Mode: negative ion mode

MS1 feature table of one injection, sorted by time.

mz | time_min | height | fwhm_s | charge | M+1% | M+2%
129.866 | 7.94 | 4.1e0 | 4 | - | - | -
145.928 | 7.95 | 1.5e1 | 4 | - | - | -
144.922 | 7.96 | 1.8e1 | 6 | - | - | -
114.933 | 7.97 | 1.0e1 | 4 | - | - | -
134.983 | 7.97 | 7.5e0 | 5 | - | - | -
552.059 | 7.97 | 6.1e0 | 3 | - | - | -
123.910 | 7.99 | 4.1e0 | 4 | - | - | -
142.878 | 7.99 | 3.0e0 | 4 | - | - | -
135.896 | 8.00 | 7.1e0 | 5 | - | - | -
635.016 | 8.00 | 5.1e0 | 3 | - | - | -
928.374 | 8.00 | 3.0e0 | 5 | - | - | -
517.087 | 8.01 | 1.5e1 | 4 | - | - | -
562.092 | 8.02 | 3.5e1 | 5 | - | - | -
134.989 | 8.02 | 9.3e0 | 7 | - | - | -
112.984 | 8.02 | 8.1e0 | 3 | - | - | -
123.905 | 8.02 | 6.1e0 | 3 | - | - | -
206.970 | 8.03 | 2.0e1 | 6 | - | - | -
173.863 | 8.04 | 1.5e1 | 4 | - | - | -
125.875 | 8.05 | 2.9e1 | 16 | - | - | -
141.865 | 8.05 | 1.1e1 | 8 | - | - | -
103.920 | 8.07 | 1.5e1 | 25 | - | - | -
199.854 | 8.07 | 9.1e0 | 4 | - | - | -
170.827 | 8.08 | 8.9e0 | 5 | - | - | -
129.868 | 8.08 | 3.0e0 | 4 | - | - | -
146.937 | 8.08 | 1.2e1 | 8 | - | - | -
557.286 | 8.09 | 9.1e0 | 4 | - | - | -
162.839 | 8.09 | 7.1e0 | 6 | - | - | -
562.095 | 8.10 | 3.1e1 | 10 | - | - | -
117.929 | 8.10 | 1.6e1 | 5 | - | - | -
134.986 | 8.10 | 1.3e1 | 4 | - | - | -
153.875 | 8.10 | 6.1e0 | 7 | - | - | -
125.929 | 8.11 | 1.4e1 | 7 | - | - | -
100.932 | 8.12 | 2.3e1 | 9 | - | - | -
160.924 | 8.12 | 3.5e0 | 5 | - | - | -
160.842 | 8.13 | 1.1e1 | 3 | - | - | -
160.889 | 8.13 | 4.1e0 | 4 | - | - | -
188.844 | 8.13 | 3.0e0 | 4 | - | - | -
162.984 | 8.14 | 1.3e1 | 4 | - | - | -
217.858 | 8.14 | 1.2e1 | 5 | - | - | -
126.936 | 8.15 | 5.1e0 | 2 | - | - | -
181.911 | 8.15 | 3.7e0 | 4 | - | - | -
104.922 | 8.15 | 3.0e0 | 4 | - | - | -
125.870 | 8.16 | 2.6e1 | 9 | - | - | -
183.010 | 8.16 | 1.2e1 | 9 | - | - | -
218.864 | 8.16 | 8.1e0 | 4 | - | - | -
128.922 | 8.17 | 6.8e0 | 4 | - | - | -
173.873 | 8.19 | 1.6e1 | 5 | - | - | -
101.938 | 8.19 | 8.1e0 | 5 | - | - | -
174.880 | 8.19 | 8.1e0 | 10 | - | - | -
174.875 | 8.19 | 1.6e1 | 4 | - | - | -
135.902 | 8.19 | 1.1e1 | 5 | - | - | -
169.891 | 8.19 | 4.1e0 | 7 | - | - | -
379.795 | 8.19 | 3.0e0 | 5 | - | - | -
145.932 | 8.20 | 1.3e1 | 4 | - | - | -
114.932 | 8.20 | 1.0e1 | 3 | - | - | -
206.971 | 8.21 | 2.3e1 | 6 | - | - | -
102.951 | 8.21 | 2.0e1 | 6 | - | - | -
188.853 | 8.22 | 5.1e0 | 6 | - | - | -
207.838 | 8.23 | 8.1e0 | 4 | - | - | -
125.932 | 8.24 | 1.1e1 | 4 | - | - | -
187.979 | 8.24 | 6.1e0 | 3 | - | - | -
105.935 | 8.24 | 4.1e0 | 3 | - | - | -
170.833 | 8.25 | 1.0e1 | 7 | - | - | -
634.021 | 8.25 | 6.1e0 | 3 | - | - | -
527.710 | 8.25 | 3.0e0 | 4 | - | - | -
263.858 | 8.27 | 4.5e0 | 3 | - | - | -
205.840 | 8.28 | 1.2e1 | 4 | - | - | -
218.865 | 8.28 | 8.9e0 | 3 | - | - | -
125.924 | 8.29 | 1.7e1 | 7 | - | - | -
134.984 | 8.29 | 1.3e1 | 8 | - | - | -
141.869 | 8.30 | 9.1e0 | 9 | - | - | -
245.799 | 8.30 | 2.0e0 | 4 | - | - | -
103.924 | 8.30 | 1.4e1 | 5 | - | - | -
125.929 | 8.30 | 1.4e1 | 5 | - | - | -
173.866 | 8.31 | 1.4e1 | 6 | - | - | -
114.935 | 8.31 | 9.1e0 | 2 | - | - | -
557.278 | 8.31 | 5.1e0 | 5 | - | - | -
590.092 | 8.31 | 4.1e0 | 4 | - | - | -
261.852 | 8.32 | 4.1e0 | 4 | - | - | -
115.919 | 8.33 | 3.5e1 | 39 | - | - | -
715.568 | 8.33 | 2.0e0 | 4 | - | - | -
129.865 | 8.34 | 3.0e0 | 3 | - | - | -
197.806 | 8.35 | 1.0e1 | 3 | - | - | -
457.759 | 8.35 | 3.0e0 | 6 | - | - | -
218.875 | 8.36 | 8.8e0 | 5 | - | - | -
122.890 | 8.36 | 7.1e0 | 7 | - | - | -
162.842 | 8.37 | 1.1e1 | 7 | - | - | -
217.862 | 8.37 | 1.1e1 | 5 | - | - | -
122.896 | 8.37 | 1.1e1 | 4 | - | - | -
118.991 | 8.37 | 7.9e0 | 7 | - | - | -
194.905 | 8.38 | 4.1e0 | 4 | - | - | -
677.121 | 8.38 | 4.1e0 | 3 | - | - | -
157.860 | 8.39 | 1.0e1 | 6 | - | - | -
100.927 | 8.40 | 1.7e1 | 6 | - | - | -
145.929 | 8.40 | 1.1e1 | 2 | - | - | -
195.810 | 8.40 | 9.1e0 | 7 | - | - | -
187.846 | 8.40 | 8.1e0 | 2 | - | - | -
176.849 | 8.41 | 3.0e0 | 4 | - | - | -
146.934 | 8.41 | 1.7e1 | 4 | - | - | -
294.824 | 8.41 | 4.1e0 | 4 | - | - | -
126.935 | 8.41 | 3.0e0 | 5 | - | - | -
125.872 | 8.42 | 3.4e1 | 11 | - | - | -
134.894 | 8.42 | 1.3e1 | 10 | - | - | -
143.865 | 8.42 | 5.3e0 | 4 | - | - | -
168.844 | 8.42 | 5.1e0 | 4 | - | - | -
162.982 | 8.43 | 1.2e1 | 5 | - | - | -
103.920 | 8.43 | 1.2e1 | 5 | - | - | -
112.987 | 8.43 | 7.6e0 | 10 | - | - | -
129.872 | 8.43 | 4.7e0 | 3 | - | - | -
178.974 | 8.44 | 1.1e1 | 16 | - | - | -
179.839 | 8.44 | 3.0e0 | 3 | - | - | -
100.931 | 8.46 | 2.2e1 | 16 | - | - | -
265.808 | 8.46 | 3.0e0 | 3 | - | - | -
123.880 | 8.46 | 3.0e0 | 2 | - | - | -
135.898 | 8.46 | 8.7e0 | 6 | - | - | -
159.865 | 8.46 | 8.3e0 | 4 | - | - | -
198.861 | 8.46 | 3.0e0 | 5 | - | - | -
118.995 | 8.47 | 7.7e0 | 3 | - | - | -
118.922 | 8.47 | 5.1e0 | 8 | - | - | -
125.926 | 8.48 | 1.6e1 | 6 | - | - | -
162.984 | 8.49 | 1.4e1 | 6 | - | - | -
109.941 | 8.49 | 3.0e0 | 3 | - | - | -
127.870 | 8.50 | 1.9e1 | 3 | - | - | -
133.903 | 8.51 | 4.1e0 | 2 | - | - | -
235.879 | 8.52 | 3.0e0 | 6 | - | - | -
143.866 | 8.53 | 5.7e0 | 3 | - | - | -
143.992 | 8.54 | 3.0e0 | 5 | - | - | -
125.931 | 8.55 | 1.4e1 | 17 | - | - | -
909.485 | 8.55 | 2.0e0 | 3 | - | - | -
135.899 | 8.57 | 1.1e1 | 5 | - | - | -
172.870 | 8.57 | 1.0e1 | 5 | - | - | -
150.908 | 8.57 | 5.1e0 | 4 | - | - | -
167.883 | 8.57 | 3.0e0 | 3 | - | - | -
104.925 | 8.57 | 3.0e0 | 5 | - | - | -
103.924 | 8.58 | 1.3e1 | 4 | - | - | -
118.990 | 8.58 | 1.0e1 | 3 | - | - | -
143.992 | 8.58 | 3.0e0 | 5 | - | - | -
305.823 | 8.59 | 4.1e0 | 4 | - | - | -
114.931 | 8.60 | 1.3e1 | 4 | - | - | -
136.888 | 8.60 | 1.1e1 | 5 | - | - | -
141.864 | 8.61 | 9.1e0 | 3 | - | - | -
143.871 | 8.61 | 5.1e0 | 3 | - | - | -
249.154 | 8.61 | 3.0e0 | 6 | - | - | -
102.949 | 8.62 | 3.0e1 | 9 | - | - | -
188.887 | 8.63 | 3.0e0 | 2 | - | - | -
234.907 | 8.63 | 2.0e0 | 5 | - | - | -
146.893 | 8.63 | 4.1e0 | 6 | - | - | -
187.978 | 8.64 | 6.7e0 | 4 | - | - | -
129.867 | 8.64 | 6.1e0 | 5 | - | - | -
155.872 | 8.64 | 5.1e0 | 4 | - | - | -
230.875 | 8.64 | 3.0e0 | 4 | - | - | -
197.810 | 8.65 | 1.0e1 | 7 | - | - | -
134.985 | 8.65 | 9.1e0 | 4 | - | - | -
469.764 | 8.66 | 1.0e1 | 2 | - | - | -
170.824 | 8.66 | 6.1e0 | 3 | - | - | -
124.887 | 8.66 | 3.0e0 | 5 | - | - | -
103.917 | 8.67 | 1.8e1 | 6 | - | - | -
122.896 | 8.67 | 5.8e0 | 5 | - | - | -
102.945 | 8.68 | 2.1e1 | 4 | - | - | -
183.014 | 8.68 | 1.4e1 | 13 | - | - | -
162.838 | 8.68 | 1.3e1 | 6 | - | - | -
168.832 | 8.68 | 8.1e0 | 4 | - | - | -
405.270 | 8.68 | 7.8e0 | 6 | - | - | -
118.998 | 8.68 | 5.1e0 | 4 | - | - | -
162.981 | 8.68 | 1.7e1 | 3 | - | - | -
134.895 | 8.68 | 1.4e1 | 2 | - | - | -
118.901 | 8.68 | 3.0e0 | 3 | - | - | -
1398.147 | 8.69 | 2.0e0 | 5 | - | - | -
168.995 | 8.69 | 2.0e0 | 5 | - | - | -
117.925 | 8.71 | 2.1e1 | 6 | - | - | -
136.893 | 8.71 | 6.9e0 | 7 | - | - | -
368.978 | 8.71 | 6.7e0 | 4 | - | - | -
166.830 | 8.71 | 2.0e0 | 2 | - | - | -
178.981 | 8.73 | 6.8e0 | 4 | - | - | -
136.888 | 8.73 | 5.1e0 | 5 | - | - | -
142.875 | 8.73 | 2.0e0 | 4 | - | - | -
146.942 | 8.74 | 1.6e1 | 6 | - | - | -
145.927 | 8.74 | 1.5e1 | 5 | - | - | -
118.991 | 8.74 | 9.1e0 | 6 | - | - | -
162.926 | 8.74 | 4.2e0 | 4 | - | - | -
440.822 | 8.74 | 4.1e0 | 4 | - | - | -
155.867 | 8.75 | 6.1e0 | 3 | - | - | -
177.872 | 8.75 | 5.1e0 | 2 | - | - | -
217.861 | 8.76 | 1.0e1 | 3 | - | - | -
151.925 | 8.76 | 3.0e0 | 7 | - | - | -
138.006 | 8.76 | 3.0e0 | 4 | - | - | -
100.930 | 8.77 | 2.3e1 | 4 | - | - | -
152.897 | 8.77 | 4.1e0 | 4 | - | - | -
171.882 | 8.78 | 6.3e0 | 7 | - | - | -
197.850 | 8.78 | 5.1e0 | 4 | - | - | -
378.771 | 8.78 | 5.1e0 | 4 | - | - | -
104.922 | 8.78 | 4.1e0 | 5 | - | - | -
103.951 | 8.78 | 2.0e0 | 6 | - | - | -
119.909 | 8.79 | 5.1e0 | 6 | - | - | -
249.138 | 8.79 | 3.0e0 | 4 | - | - | -
128.925 | 8.79 | 4.1e0 | 4 | - | - | -
100.933 | 8.80 | 2.1e1 | 12 | - | - | -
134.897 | 8.80 | 1.3e1 | 8 | - | - | -
122.890 | 8.80 | 6.6e0 | 4 | - | - | -
158.984 | 8.80 | 2.0e0 | 6 | - | - | -
